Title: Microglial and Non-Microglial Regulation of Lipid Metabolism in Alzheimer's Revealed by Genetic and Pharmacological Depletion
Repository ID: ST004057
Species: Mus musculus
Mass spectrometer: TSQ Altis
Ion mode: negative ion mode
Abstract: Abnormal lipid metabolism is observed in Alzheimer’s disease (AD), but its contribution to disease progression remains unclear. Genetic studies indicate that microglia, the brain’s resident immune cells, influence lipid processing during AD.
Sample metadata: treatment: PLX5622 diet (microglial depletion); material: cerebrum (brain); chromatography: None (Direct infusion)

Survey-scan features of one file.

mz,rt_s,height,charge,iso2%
773.6,3,7.6e4,-,-
850.9,3,6.0e4,-,-
919.5,3,4.9e4,-,-
772.8,4,7.9e4,-,-
876.1,4,6.3e4,1,-
988.0,4,6.0e4,-,-
966.3,4,5.3e4,-,-
980.2,4,4.6e4,-,-
923.2,5,6.5e4,-,-
976.0,5,4.3e4,-,-
631.9,5,3.7e4,-,-
647.5,5,3.1e4,-,-
845.1,6,5.5e4,-,-
817.2,6,5.4e4,-,-
822.3,6,5.2e4,-,-
902.0,6,5.0e4,-,-
733.9,6,4.1e4,-,-
757.9,6,4.9e4,-,-
716.4,6,4.2e4,-,-
867.1,6,3.8e4,-,-
677.9,7,4.4e4,-,-
951.2,7,4.3e4,-,-
912.1,7,4.0e4,-,-
960.2,7,3.4e4,-,-
768.1,8,5.2e4,-,-
934.1,8,4.8e4,-,-
987.0,8,4.6e4,-,-
622.4,8,4.0e4,-,-
618.9,8,3.9e4,-,-
922.5,8,3.4e4,-,-
691.6,8,3.3e4,-,-
789.5,9,6.1e4,-,-
848.0,9,5.3e4,-,-
928.3,9,4.6e4,-,-
692.5,9,4.1e4,-,-
782.7,9,3.9e4,-,-
901.6,9,3.8e4,-,-
913.9,9,3.7e4,-,-
954.8,9,3.4e4,-,-
705.9,9,3.3e4,-,-
